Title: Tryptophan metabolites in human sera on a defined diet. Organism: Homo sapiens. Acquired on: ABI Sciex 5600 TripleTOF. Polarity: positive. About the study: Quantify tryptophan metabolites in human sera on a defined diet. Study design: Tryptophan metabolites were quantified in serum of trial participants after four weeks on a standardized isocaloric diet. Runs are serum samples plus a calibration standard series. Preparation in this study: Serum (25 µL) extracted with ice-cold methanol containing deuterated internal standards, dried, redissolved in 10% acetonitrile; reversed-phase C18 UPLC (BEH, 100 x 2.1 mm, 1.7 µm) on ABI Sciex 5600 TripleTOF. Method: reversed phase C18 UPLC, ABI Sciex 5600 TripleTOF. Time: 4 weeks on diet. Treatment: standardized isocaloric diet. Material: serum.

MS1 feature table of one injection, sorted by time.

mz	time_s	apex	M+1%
129.079	412	2.8e2	-
116.982	412	2.8e2	-
186.239	412	2.6e2	-
220.203	412	2.5e2	-
131.979	412	2.4e2	-
209.100	412	2.4e2	-
219.197	412	2.2e2	-
191.126	412	2.2e2	-
197.135	412	2.1e2	-
159.977	412	2.1e2	-
123.091	412	2.1e2	-
115.097	412	2.1e2	-
199.149	412	2.1e2	-
93.077	412	2.0e2	-
185.136	412	2.0e2	-
179.087	412	2.0e2	-
179.125	412	1.8e2	-
94.972	412	1.8e2	-
151.089	412	1.7e2	-
355.107	412	1.6e2	-
133.112	412	1.6e2	-
163.090	412	1.5e2	-
170.110	412	1.5e2	-
234.005	412	1.5e2	-
100.083	412	1.5e2	-
141.082	412	1.4e2	-
107.959	412	1.4e2	-
158.017	412	1.3e2	-
182.979	412	1.1e2	-
279.151	412	1.1e2	-
86.066	412	1.1e2	-
103.964	412	1.1e2	-
129.102	412	1.0e2	-
113.116	412	1.0e2	-
99.956	412	1.0e2	-
221.177	412	1.0e2	-
125.997	412	9.5e1	-
121.039	412	9.3e1	-
185.003	412	9.2e1	-
100.119	412	9.0e1	-
149.073	412	8.3e1	-
267.149	414	6.4e2	-
119.095	414	3.1e2	-
227.151	414	2.5e2	-
249.135	414	1.8e2	-
94.072	414	1.2e2	-
147.126	414	1.1e2	-
194.101	414	9.1e1	-
102.021	414	6.3e1	-
165.077	414	4.9e1	-
136.074	416	3.9e2	-
161.027	416	3.1e2	-
97.970	416	2.9e2	-
251.210	416	2.9e2	-
123.065	416	2.1e2	-
167.932	416	2.0e2	-
120.094	416	1.2e2	-
108.054	416	8.6e1	-
162.012	416	8.4e1	-
273.197	419	7.8e2	31
229.166	419	2.2e2	-
193.102	419	2.2e2	-
111.089	419	1.7e2	-
125.071	419	1.0e2	-
97.072	419	7.8e1	-
137.998	419	6.2e1	-
112.085	419	5.2e1	-
310.235	421	2.6e2	-
149.059	423	2.5e2	-
84.003	423	1.5e2	-
275.919	423	7.5e1	-
85.947	423	7.2e1	-
211.119	423	7.0e1	-
79.005	423	5.3e1	-
72.085	423	5.2e1	-
118.948	423	4.5e1	-
166.103	423	3.9e1	-
352.351	426	7.4e2	-
208.966	426	6.0e2	-
391.274	426	5.5e2	-
153.142	426	3.4e2	-
128.962	426	3.2e2	-
140.105	426	3.0e2	-
124.098	426	2.9e2	-
351.194	426	2.7e2	-
172.114	426	2.5e2	-
181.102	426	2.5e2	-
235.119	426	2.4e2	-
122.975	426	2.4e2	-
221.135	426	2.3e2	-
161.114	426	2.2e2	-
465.497	426	2.1e2	-
225.281	426	2.0e2	-
126.982	426	1.9e2	-
142.979	426	1.9e2	-
101.950	426	1.8e2	-
97.962	426	1.7e2	-
135.128	426	1.7e2	-
383.334	426	1.5e2	-
82.020	426	1.5e2	-
104.081	426	1.5e2	-
207.121	426	1.4e2	-
98.992	426	1.3e2	-
235.156	426	1.3e2	-
135.056	426	1.1e2	-
132.113	426	1.0e2	-
87.950	426	1.0e2	-
281.165	426	9.7e1	-
144.996	426	9.3e1	-
257.166	426	9.3e1	-
155.096	426	8.4e1	-
111.972	426	8.2e1	-
197.931	426	8.2e1	-
265.130	426	8.2e1	-
175.993	426	7.1e1	-
131.962	426	6.7e1	-
235.017	428	1.9e2	-
181.138	428	9.7e1	-
152.083	428	5.7e1	-
201.111	428	5.0e1	-
198.168	432	1.7e2	-
178.140	432	7.8e1	-
163.127	432	6.4e1	-
219.128	432	6.4e1	-
155.017	432	5.0e1	-
129.983	432	4.3e1	-
105.042	432	4.1e1	-
211.155	435	2.2e2	-
127.050	435	1.7e2	-
188.088	435	1.5e2	-
171.095	435	1.2e2	-
235.193	435	1.1e2	-
100.940	435	7.8e1	-
147.127	435	7.6e1	-
90.953	435	6.7e1	-
255.184	437	7.5e2	-
189.107	437	2.7e2	-
199.114	437	2.0e2	-
191.125	437	1.7e2	-
223.157	437	7.0e1	-
68.998	437	6.5e1	-
158.132	437	6.0e1	-
237.173	437	5.7e1	-
67.032	437	5.7e1	-
85.001	439	6.0e1	-
269.165	442	3.9e2	-
163.091	442	1.7e2	-
219.158	442	1.3e2	-
225.281	442	1.2e2	-
279.189	442	1.1e2	-
86.102	442	6.1e1	-
56.015	442	4.3e1	-
123.091	446	7.5e2	-
139.018	446	5.5e2	-
55.057	446	5.3e2	-
81.075	446	4.9e2	-
79.060	446	4.6e2	-
93.076	446	4.3e2	-
95.092	446	3.8e2	-
91.060	446	3.3e2	-
139.124	446	3.2e2	-
67.058	446	2.7e2	-
140.081	446	2.6e2	-
137.107	446	2.5e2	-
351.193	446	2.4e2	-
141.104	446	2.2e2	-
126.066	446	1.1e2	-
97.974	449	5.3e2	-
83.054	449	4.9e2	-
119.095	449	3.1e2	-
270.312	449	2.2e2	-
265.168	449	2.2e2	-
207.119	449	1.9e2	-
128.982	449	1.9e2	-
165.142	449	1.7e2	-
144.115	449	1.6e2	-
136.125	449	1.2e2	-
201.132	449	9.5e1	-
179.123	451	3.2e2	-
157.100	455	7.8e2	-
327.114	455	3.6e2	-
111.089	455	2.3e2	-
235.189	455	1.1e2	-
143.047	455	7.0e1	-
259.181	458	6.3e2	-
226.164	458	4.7e2	-
243.147	458	4.6e2	-
435.306	458	3.4e2	-
133.112	458	3.2e2	-
123.127	458	2.6e2	-
151.125	458	2.5e2	-
413.321	458	2.5e2	-
85.070	458	1.5e2	-
241.278	458	1.4e2	-
369.393	458	1.3e2	-
242.162	458	1.1e2	-
239.261	458	5.7e1	-
151.089	460	5.7e2	-
141.104	460	4.3e2	-
193.140	460	2.7e2	-
